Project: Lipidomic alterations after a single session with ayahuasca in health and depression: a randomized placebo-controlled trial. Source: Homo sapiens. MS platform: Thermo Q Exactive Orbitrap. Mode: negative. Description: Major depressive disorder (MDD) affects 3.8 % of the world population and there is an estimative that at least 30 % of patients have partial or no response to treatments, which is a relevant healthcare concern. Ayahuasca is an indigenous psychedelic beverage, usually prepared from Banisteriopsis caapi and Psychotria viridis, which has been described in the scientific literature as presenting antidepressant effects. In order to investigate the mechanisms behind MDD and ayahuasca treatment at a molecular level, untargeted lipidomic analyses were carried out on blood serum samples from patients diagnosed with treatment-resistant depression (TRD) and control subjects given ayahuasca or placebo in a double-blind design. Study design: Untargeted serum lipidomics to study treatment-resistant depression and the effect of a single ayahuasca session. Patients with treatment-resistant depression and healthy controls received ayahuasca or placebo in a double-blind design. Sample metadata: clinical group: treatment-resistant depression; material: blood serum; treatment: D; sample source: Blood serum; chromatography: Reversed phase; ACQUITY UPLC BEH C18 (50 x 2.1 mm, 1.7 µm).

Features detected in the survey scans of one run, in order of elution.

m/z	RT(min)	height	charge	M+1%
558.9876	13.40	3.1e5	-	-
342.9491	13.40	2.9e5	-	-
122.0611	13.40	2.3e5	-	-
232.9787	13.40	2.1e5	-	-
402.9980	13.40	1.9e5	-	-
255.9489	13.40	1.8e5	-	-
314.9802	13.41	5.3e5	-	-
682.9714	13.41	4.8e5	-	-
541.9731	13.41	4.4e5	-	-
434.9322	13.41	4.0e5	-	-
688.9883	13.41	3.4e5	-	-
750.9096	13.41	3.2e5	-	-
509.0054	13.41	3.0e5	-	-
580.9695	13.41	2.9e5	-	-
785.0073	13.41	2.6e5	-	-
462.9688	13.41	2.5e5	-	-
452.9400	13.41	1.6e5	-	-
427.0022	13.42	4.5e5	-	-
141.0227	13.42	4.2e5	-	-
650.9509	13.42	3.6e5	-	-
416.9738	13.42	3.2e5	-	-
365.1371	13.42	2.8e5	-	-
198.1135	13.42	2.6e5	-	-
359.0837	13.42	2.0e5	-	-
461.0066	13.42	1.7e5	-	-
270.9261	13.43	5.3e5	-	-
193.9619	13.43	3.4e5	-	-
748.9199	13.43	3.4e5	-	-
502.9885	13.43	2.8e5	-	-
216.9838	13.43	2.6e5	-	-
217.0755	13.43	2.2e5	-	-
173.9574	13.43	2.1e5	-	-
640.9824	13.43	1.6e5	-	-
238.9895	13.44	4.9e5	-	-
754.9369	13.44	4.6e5	-	-
336.9665	13.44	4.5e5	-	-
428.9151	13.44	4.2e5	-	-
518.9654	13.44	3.7e5	-	-
601.0053	13.44	2.9e5	-	-
738.9587	13.44	2.7e5	-	-
678.9584	13.44	2.5e5	-	-
576.9494	13.44	2.4e5	-	-
535.9556	13.44	2.4e5	-	-
380.0049	13.44	2.2e5	-	-
584.9918	13.44	1.9e5	-	-
330.9472	13.44	1.8e5	-	-
140.9729	13.44	1.8e5	-	-
379.0039	13.46	5.0e5	-	-
309.0319	13.46	4.6e5	-	-
434.9479	13.46	4.4e5	-	-
174.9924	13.46	4.0e5	-	-
552.9703	13.46	3.7e5	-	-
590.9395	13.46	3.4e5	-	-
206.9804	13.46	3.2e5	-	-
510.9179	13.46	3.2e5	-	-
361.9896	13.46	3.0e5	-	-
376.9874	13.46	2.9e5	-	-
830.9202	13.46	2.9e5	-	-
764.9747	13.46	2.5e5	-	-
301.0022	13.46	2.4e5	-	-
188.9718	13.46	2.1e5	-	-
285.0333	13.46	1.8e5	-	-
498.9655	13.46	1.6e5	-	-
203.9827	13.47	5.0e5	-	-
814.9439	13.47	4.6e5	-	-
472.9693	13.47	4.5e5	-	-
554.9718	13.47	4.5e5	-	-
137.0274	13.47	3.5e5	-	-
832.9125	13.47	3.2e5	-	-
732.9437	13.47	3.1e5	-	-
610.9950	13.47	3.0e5	-	-
256.9460	13.47	2.0e5	-	-
675.9958	13.47	1.8e5	-	-
758.9592	13.47	1.5e5	-	-
204.0264	13.48	3.8e5	-	-
622.0047	13.48	3.8e5	-	-
618.9774	13.48	3.3e5	-	-
425.0403	13.48	2.9e5	-	-
243.1601	13.48	2.1e5	-	-
141.0616	13.48	1.9e5	-	-
712.9612	13.48	1.6e5	-	-
352.9180	13.48	1.5e5	-	-
854.9771	13.49	4.9e5	-	-
345.0343	13.49	4.0e5	-	-
536.9742	13.49	3.1e5	-	-
492.9606	13.49	3.0e5	-	-
367.0289	13.49	2.9e5	-	-
346.0012	13.49	2.7e5	-	-
157.0356	13.49	2.6e5	-	-
188.0105	13.49	2.4e5	-	-
443.0153	13.50	4.2e5	-	-
366.0336	13.50	3.5e5	-	-
363.0074	13.50	3.1e5	-	-
763.0125	13.50	2.3e5	-	-
276.9315	13.50	2.2e5	-	-
583.0295	13.50	2.2e5	-	-
139.0070	13.50	2.1e5	-	-
468.3066	13.50	1.7e5	-	-
860.9933	13.52	2.5e5	-	-
345.1555	13.52	2.0e5	-	-
636.9755	13.52	2.0e5	-	-
409.1632	13.52	1.8e5	-	-
438.1980	13.52	1.8e5	-	-
377.9890	13.52	1.6e5	-	-
100.9336	13.52	1.3e5	-	-
344.0386	13.53	2.9e5	-	-
478.2294	13.53	2.8e5	-	-
492.2458	13.53	2.5e5	-	-
489.2705	13.53	2.5e5	-	-
189.9795	13.53	2.4e5	-	-
451.2107	13.53	2.3e5	-	-
700.9798	13.53	2.1e5	-	-
379.9886	13.53	1.9e5	-	-
494.2245	13.53	1.8e5	-	-
127.9965	13.53	1.5e5	-	-
503.2864	13.53	1.5e5	-	-
392.1564	13.53	1.4e5	-	-
838.9979	13.53	1.1e5	-	-
756.9961	13.54	4.7e5	1	31
421.0507	13.54	1.9e5	-	-
524.2707	13.54	1.5e5	-	-
480.2445	13.54	1.5e5	-	-
461.2393	13.54	1.4e5	-	-
306.0265	13.54	1.1e5	-	-
445.2443	13.55	1.9e5	-	-
361.2231	13.55	1.8e5	-	-
275.1501	13.55	1.8e5	-	-
459.2599	13.55	1.7e5	-	-
433.2081	13.55	1.6e5	-	-
467.3124	13.57	2.9e5	-	-
201.1014	13.57	1.3e5	-	-
158.1267	13.57	9.2e4	-	-
419.2288	13.58	2.4e5	-	-
450.1983	13.58	1.9e5	-	-
173.0041	13.58	1.7e5	-	-
449.0971	13.58	1.4e5	-	-
778.5874	13.59	4.5e5	-	-
775.6135	13.59	3.5e5	-	-
683.5945	13.59	3.5e5	-	-
483.3097	13.59	3.1e5	-	-
415.2338	13.59	2.6e5	-	-
411.1790	13.59	2.3e5	-	-
473.2755	13.59	2.2e5	-	-
423.1792	13.59	2.1e5	-	-
538.2863	13.59	2.0e5	-	-
447.2236	13.59	1.9e5	-	-
738.9583	13.59	1.4e5	-	-
347.1713	13.59	1.3e5	-	-
298.1563	13.59	1.2e5	-	-
385.0021	13.59	1.2e5	-	-
231.1234	13.59	1.2e5	-	-
219.9990	13.60	3.7e5	-	-
289.1295	13.60	1.4e5	-	-
331.1761	13.62	1.9e5	-	-
594.3132	13.62	1.6e5	-	-
213.0155	13.62	1.5e5	-	-
351.1214	13.62	1.3e5	-	-
451.0434	13.62	9.4e4	-	-
125.8999	13.63	2.7e5	-	-
371.2075	13.63	1.5e5	-	-
389.2181	13.63	1.5e5	-	-
409.1636	13.63	1.1e5	-	-
264.9461	13.64	4.3e5	-	-
224.9928	13.64	4.2e5	-	-
375.2024	13.64	1.8e5	-	-
413.2183	13.64	1.5e5	-	-
429.2494	13.64	1.4e5	-	-
468.3074	13.64	1.3e5	-	-
395.1843	13.64	1.3e5	-	-
682.9722	13.64	1.1e5	-	-
225.1494	13.64	9.5e4	-	-
136.8631	13.65	4.1e5	-	-
427.2334	13.65	9.8e4	-	-
217.0201	13.66	2.6e5	-	-
217.0849	13.66	2.0e5	-	-
173.0454	13.66	1.6e5	-	-
429.2130	13.66	1.5e5	-	-
459.2599	13.66	1.5e5	-	-
547.3125	13.66	1.4e5	-	-
371.1711	13.66	1.1e5	-	-
178.9782	13.66	9.5e4	-	-
150.9888	13.66	9.2e4	-	-
449.0979	13.68	1.4e5	-	-
327.1449	13.68	1.3e5	-	-
974.5643	13.69	1.8e5	-	-
127.8972	13.69	1.6e5	-	-
452.2141	13.69	1.4e5	-	-
436.1824	13.69	1.3e5	-	-
285.9941	13.69	9.1e4	-	-
434.9324	13.70	1.3e5	-	-
209.0042	13.70	1.0e5	-	-
247.0137	13.71	2.0e5	-	-
140.9728	13.71	1.6e5	-	-
201.1497	13.71	1.2e5	-	-
253.1445	13.71	1.2e5	-	-
125.9000	13.73	3.0e5	-	-
174.0019	13.74	2.3e5	-	-
171.0274	13.74	1.4e5	-	-
230.0280	13.74	8.5e4	-	-
303.2329	13.75	1.8e5	-	-
299.2228	13.75	1.1e5	-	-
434.9199	13.76	2.6e5	-	-
231.0359	13.76	1.1e5	-	-
352.9174	13.77	3.6e5	-	-
178.9631	13.77	3.0e5	-	-
358.9345	13.77	2.9e5	-	-
117.0193	13.77	2.6e5	-	-
516.9230	13.77	1.1e5	-	-
200.9451	13.79	4.7e5	-	-
282.9482	13.79	1.6e5	-	-
374.9086	13.79	9.8e4	-	-
147.9629	13.79	9.7e4	-	-
197.9630	13.80	3.5e5	-	-
178.9506	13.80	1.3e5	-	-
221.8003	13.82	1.7e5	-	-
212.8348	13.82	8.8e4	-	-
325.2384	13.82	8.7e4	-	-
148.9700	13.84	1.6e5	-	-
